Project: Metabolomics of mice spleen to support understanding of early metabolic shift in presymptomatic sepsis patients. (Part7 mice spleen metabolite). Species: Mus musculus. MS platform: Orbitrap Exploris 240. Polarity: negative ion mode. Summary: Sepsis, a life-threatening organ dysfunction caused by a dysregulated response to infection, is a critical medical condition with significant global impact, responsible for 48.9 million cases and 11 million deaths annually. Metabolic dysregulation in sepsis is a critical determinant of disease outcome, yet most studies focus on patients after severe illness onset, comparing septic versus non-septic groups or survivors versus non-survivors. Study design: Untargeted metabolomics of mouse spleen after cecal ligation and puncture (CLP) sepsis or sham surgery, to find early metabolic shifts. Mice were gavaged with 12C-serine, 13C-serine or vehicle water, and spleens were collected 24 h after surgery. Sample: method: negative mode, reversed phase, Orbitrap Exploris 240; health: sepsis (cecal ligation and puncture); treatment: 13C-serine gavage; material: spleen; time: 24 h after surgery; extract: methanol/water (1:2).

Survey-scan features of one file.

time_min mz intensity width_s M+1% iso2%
5.35 444.002 3.7e5 3 - -
5.35 488.999 2.6e5 3 - -
5.35 469.949 2.3e5 2 - -
5.35 277.083 2.3e5 3 - -
5.35 381.155 1.9e5 3 17 32
5.35 433.973 1.9e5 3 - -
5.35 468.942 1.9e5 3 - -
5.35 485.005 1.7e5 3 - -
5.35 589.932 1.6e5 3 - -
5.35 459.171 1.6e5 3 - -
5.35 387.189 1.5e5 3 - -
5.35 290.118 1.5e5 3 - -
5.35 412.064 1.3e5 3 - -
5.35 471.946 1.2e5 3 - -
5.35 332.147 1.1e5 3 - -
5.35 470.938 9.7e4 3 - -
5.35 366.167 7.6e4 3 - -
5.35 408.175 6.8e4 3 - -
5.35 374.157 6.5e4 7 - -
5.35 388.084 6.5e4 5 - -
5.35 302.135 6.4e4 5 - -
5.35 484.937 6.2e4 3 - -
5.36 131.035 2.3e5 3 - -
5.36 578.270 2.2e5 3 - -
5.36 392.055 2.1e5 3 - -
5.36 478.971 1.6e5 3 - -
5.36 568.241 1.6e5 3 - -
5.36 316.152 1.1e5 3 - -
5.36 460.045 8.8e4 3 - -
5.36 528.265 8.3e4 3 - -
5.36 382.026 8.2e4 3 - -
5.36 450.250 7.3e4 2 - -
5.36 418.003 7.0e4 3 - -
5.36 394.055 7.0e4 3 - -
5.36 371.266 6.2e4 3 - -
5.37 289.104 4.9e5 3 14 -
5.37 437.053 3.5e5 3 23 -
5.37 102.949 3.5e5 7 - -
5.37 532.264 3.4e5 3 27 -
5.37 427.024 1.8e5 3 - -
5.37 330.167 1.4e5 3 - -
5.37 403.097 1.4e5 3 - -
5.37 416.996 1.3e5 3 - -
5.37 350.183 1.0e5 3 - -
5.37 387.225 9.5e4 3 - -
5.37 535.229 9.2e4 3 - -
5.37 646.258 7.8e4 3 - -
5.37 391.047 6.9e4 3 - -
5.37 418.992 6.9e4 3 - -
5.37 429.021 6.7e4 3 - -
5.37 537.985 6.6e4 3 - -
5.37 575.168 6.3e4 3 - -
5.38 302.066 4.5e5 3 - -
5.38 301.131 2.1e5 3 - -
5.38 304.063 1.3e5 2 - -
5.38 563.747 1.1e5 3 53 -
5.38 329.085 1.0e5 2 - -
5.38 134.048 1.0e5 4 - -
5.39 411.012 1.9e5 3 - -
5.39 400.983 1.5e5 3 - -
5.39 390.954 1.5e5 3 - -
5.39 522.753 1.1e5 2 66 -
5.39 375.225 9.7e4 3 - -
5.39 392.951 8.5e4 3 - -
5.39 329.219 7.9e4 3 - -
5.39 149.887 6.4e4 5 - -
5.40 346.162 3.8e5 3 15 -
5.40 221.947 2.8e5 10 - -
5.40 336.859 2.7e5 15 11 -
5.40 136.910 2.5e5 9 - -
5.40 180.900 2.1e5 9 - -
5.40 819.427 1.4e5 3 - -
5.40 515.247 1.3e5 3 - -
5.40 172.868 1.3e5 8 - -
5.40 681.862 9.9e4 3 75 -
5.40 257.914 8.7e4 5 - -
5.40 138.907 8.3e4 9 - -
5.40 248.887 8.0e4 4 - -
5.40 386.205 6.8e4 3 - -
5.41 162.839 4.0e5 8 - -
5.41 125.873 3.3e5 4 - -
5.41 215.869 3.2e5 5 - -
5.41 217.866 2.3e5 4 - -
5.41 126.881 2.2e5 9 - -
5.41 229.874 2.1e5 8 - -
5.41 127.870 1.9e5 4 - -
5.41 170.871 1.9e5 5 - -
5.41 239.903 1.8e5 9 - -
5.41 219.845 1.4e5 5 - -
5.41 164.836 1.4e5 9 - -
5.41 128.878 1.4e5 11 - -
5.41 177.957 1.3e5 26 - -
5.41 197.902 1.3e5 5 - -
5.41 211.918 1.2e5 5 - -
5.41 183.848 1.2e5 7 - -
5.41 187.861 1.1e5 8 - -
5.41 397.061 1.0e5 3 - -
5.41 326.830 9.6e4 5 - -
5.41 221.843 8.9e4 4 - -
5.41 136.863 8.8e4 28 - -
